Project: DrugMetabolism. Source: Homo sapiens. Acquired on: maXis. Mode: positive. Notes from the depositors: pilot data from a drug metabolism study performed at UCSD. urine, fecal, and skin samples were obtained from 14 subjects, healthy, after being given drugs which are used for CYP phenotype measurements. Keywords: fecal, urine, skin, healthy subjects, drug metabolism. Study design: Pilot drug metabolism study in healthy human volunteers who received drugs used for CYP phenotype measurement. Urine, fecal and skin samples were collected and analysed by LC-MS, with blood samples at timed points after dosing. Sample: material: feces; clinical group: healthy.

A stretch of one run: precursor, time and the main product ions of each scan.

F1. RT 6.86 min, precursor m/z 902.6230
Weak, 0-8%: m/z 175.1297, 215.1438, 303.2635, 331.7312, 447.2871, 853.5839, 900.2899, 900.6575
Medium, 8-33%: m/z 900.1522
Strong, 33-100%: m/z 902.6232

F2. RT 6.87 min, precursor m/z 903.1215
Weak, 0-8%: m/z 117.0872, 175.1334, 175.1599, 186.1204, 563.3728, 737.4978, 900.6555, 901.1973
Medium, 8-33%: m/z 900.1557
Strong, 33-100%: m/z 903.1259

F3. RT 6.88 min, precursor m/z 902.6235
Weak, 0-8%: m/z 245.1724, 390.1759, 430.2804, 680.4756, 795.5506, 899.7065, 900.1407, 900.6451, 900.6872
Strong, 33-100%: m/z 902.6200

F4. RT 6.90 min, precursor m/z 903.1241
Weak, 0-8%: m/z 115.0827, 117.0894, 215.1458, 679.4625, 795.5859, 854.5917, 900.6511, 901.1449
Medium, 8-33%: m/z 900.1403
Strong, 33-100%: m/z 903.1228

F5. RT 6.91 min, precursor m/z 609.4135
Medium, 8-33%: m/z 117.0813, 174.0684, 175.0731, 233.1782, 270.0251, 358.2066, 527.6232, 583.9075, 607.5649
Strong, 33-100%: m/z 609.4126

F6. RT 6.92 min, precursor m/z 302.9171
Medium, 8-33%: m/z 86.0990, 145.0874, 171.0057, 254.9025
Strong, 33-100%: m/z 250.9106, 261.8917, 280.8988, 281.9040, 298.9133, 301.1500

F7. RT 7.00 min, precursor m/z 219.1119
Medium, 8-33%: m/z 148.0355, 156.9703, 181.1203
Strong, 33-100%: m/z 135.9226, 160.9652, 163.0685, 176.9557, 194.9629, 217.1099, 219.1095

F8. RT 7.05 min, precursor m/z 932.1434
Weak, 0-8%: m/z 102.0933, 159.9868, 186.1205, 371.1014, 655.3811, 929.0412
Medium, 8-33%: m/z 929.1671, 929.6682, 930.1514
Strong, 33-100%: m/z 932.1458

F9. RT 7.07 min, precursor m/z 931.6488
Weak, 0-8%: m/z 186.1188, 215.1466, 273.1829, 622.4182, 737.4945, 927.6936, 929.1041
Medium, 8-33%: m/z 929.1685, 929.6694
Strong, 33-100%: m/z 931.6445

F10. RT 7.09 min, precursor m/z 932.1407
Weak, 0-8%: m/z 117.0867, 389.2565, 563.3801, 795.5408, 929.5939, 930.6369
Medium, 8-33%: m/z 186.1191, 929.6650, 930.1627
Strong, 33-100%: m/z 932.1447

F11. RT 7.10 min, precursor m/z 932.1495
Weak, 0-8%: m/z 115.0716, 186.1253, 232.1113, 264.1830, 473.7535, 737.5059, 929.6497, 930.1802
Medium, 8-33%: m/z 929.1570
Strong, 33-100%: m/z 932.1405

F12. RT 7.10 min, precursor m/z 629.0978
Medium, 8-33%: m/z 115.0743, 213.1158, 213.7942, 233.1145, 342.2233, 357.1965, 447.3170, 546.1733, 563.3715
Strong, 33-100%: m/z 629.0900

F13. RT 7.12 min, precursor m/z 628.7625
Weak, 0-8%: m/z 194.0993, 195.1024, 358.1901
Medium, 8-33%: m/z 99.0772, 193.7710, 233.1704, 248.1606, 331.2171, 625.0226
Strong, 33-100%: m/z 628.7573

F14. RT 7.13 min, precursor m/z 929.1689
Strong, 33-100%: m/z 157.1103, 175.1329, 186.1240, 193.1384, 467.3018, 680.4608, 795.5425, 853.5978, 886.8925, 929.1704

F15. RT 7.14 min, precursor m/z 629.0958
Medium, 8-33%: m/z 99.0769, 108.0819, 137.1068, 159.1392, 186.1202, 193.7706, 203.0907, 215.1423, 403.2870
Strong, 33-100%: m/z 629.0969

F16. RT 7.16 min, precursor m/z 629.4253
Medium, 8-33%: m/z 79.0606, 108.0809, 117.0878, 175.1312, 204.1517, 249.0667, 263.2021, 596.7163, 626.4978
Strong, 33-100%: m/z 629.4310

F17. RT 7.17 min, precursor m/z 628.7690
Medium, 8-33%: m/z 108.0813, 117.0862, 137.1050, 166.1284, 232.7856, 233.1056, 233.1729, 325.7178, 625.0327
Strong, 33-100%: m/z 628.7621

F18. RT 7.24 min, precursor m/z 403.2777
Strong, 33-100%: m/z 133.9730, 163.0767, 164.0759, 357.9955, 367.0055, 367.9926, 369.0002, 377.9960, 387.9947, 401.2647

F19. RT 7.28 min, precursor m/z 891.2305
Medium, 8-33%: m/z 239.0922, 295.0983, 356.0702, 360.0291, 430.0562
Strong, 33-100%: m/z 225.0428, 299.0603, 355.0706, 429.0840, 431.0849

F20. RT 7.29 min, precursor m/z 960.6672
Medium, 8-33%: m/z 299.0511, 331.2295, 359.0351, 429.0936, 563.3749, 737.5025, 806.7220, 896.9277, 958.6875
Strong, 33-100%: m/z 960.6652

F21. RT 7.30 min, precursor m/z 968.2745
Medium, 8-33%: m/z 239.0934
Strong, 33-100%: m/z 299.0648, 355.0688, 356.0669, 359.0280, 371.1011, 372.1022, 429.0878, 445.1248, 446.1232

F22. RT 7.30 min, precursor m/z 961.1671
Weak, 0-8%: m/z 299.0554, 680.4612, 774.0024
Medium, 8-33%: m/z 157.1268, 223.0723, 355.0714, 429.0905, 958.2132, 959.1935
Strong, 33-100%: m/z 961.1703

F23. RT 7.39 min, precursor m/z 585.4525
Medium, 8-33%: m/z 128.9862, 274.1293, 292.0627, 358.1675, 360.1779, 448.1267, 521.9215, 536.1325, 558.0219
Strong, 33-100%: m/z 585.4485

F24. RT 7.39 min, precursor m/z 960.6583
Weak, 0-8%: m/z 99.0787, 153.0652, 331.2105, 445.3917, 737.5690, 849.4897, 957.2021
Medium, 8-33%: m/z 958.2014, 958.7175
Strong, 33-100%: m/z 960.6630

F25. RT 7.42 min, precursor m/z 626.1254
Weak, 0-8%: m/z 115.0716, 540.0021, 541.0061
Medium, 8-33%: m/z 622.0281, 624.0333
Strong, 33-100%: m/z 623.0321

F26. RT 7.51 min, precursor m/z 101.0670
Weak, 0-8%: m/z 88.9947, 90.9479
Medium, 8-33%: m/z 98.0025
Strong, 33-100%: m/z 101.0667
